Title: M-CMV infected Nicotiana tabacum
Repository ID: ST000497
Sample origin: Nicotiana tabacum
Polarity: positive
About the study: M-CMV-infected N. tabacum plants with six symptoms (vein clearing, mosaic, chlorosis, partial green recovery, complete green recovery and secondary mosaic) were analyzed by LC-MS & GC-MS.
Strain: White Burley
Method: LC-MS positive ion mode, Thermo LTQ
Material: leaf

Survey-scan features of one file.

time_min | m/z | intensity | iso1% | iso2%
0.61 | 298.8 | 3.6e4 | - | -
0.61 | 802.3 | 1.2e4 | - | -
0.61 | 700.0 | 1.0e4 | - | -
0.61 | 550.9 | 5.7e4 | - | -
0.61 | 252.9 | 4.1e4 | - | -
0.61 | 702.7 | 3.6e4 | 50 | -
0.61 | 718.7 | 2.3e4 | - | -
0.61 | 520.8 | 2.2e4 | - | -
0.61 | 467.0 | 2.0e4 | - | -
0.61 | 856.7 | 1.9e4 | - | -
0.61 | 453.0 | 1.9e4 | - | -
0.61 | 604.8 | 1.9e4 | - | -
0.61 | 648.8 | 1.8e4 | - | -
0.61 | 434.9 | 1.5e4 | - | -
0.61 | 750.8 | 1.5e4 | - | -
0.61 | 786.1 | 1.4e4 | - | -
0.61 | 388.8 | 1.4e4 | - | -
0.61 | 452.0 | 1.3e4 | - | -
0.61 | 772.6 | 1.3e4 | - | -
0.61 | 698.8 | 1.2e4 | - | -
0.61 | 687.8 | 1.2e4 | - | -
0.61 | 803.8 | 1.1e4 | - | -
0.62 | 588.8 | 5.2e4 | - | -
0.62 | 406.9 | 4.1e4 | 34 | -
0.62 | 518.9 | 3.4e4 | 35 | -
0.62 | 339.1 | 3.3e4 | - | -
0.62 | 422.9 | 2.6e4 | - | -
0.62 | 756.9 | 2.1e4 | - | -
0.62 | 619.7 | 1.8e4 | - | -
0.62 | 666.8 | 1.8e4 | - | -
0.62 | 800.6 | 1.7e4 | 49 | -
0.62 | 553.0 | 1.7e4 | - | -
0.62 | 726.8 | 1.7e4 | - | -
0.62 | 748.7 | 1.6e4 | - | -
0.62 | 902.5 | 1.6e4 | - | -
0.62 | 720.9 | 1.4e4 | - | -
0.62 | 732.8 | 1.3e4 | - | -
0.62 | 688.9 | 1.3e4 | - | -
0.62 | 690.0 | 1.3e4 | - | -
0.62 | 708.7 | 1.2e4 | - | -
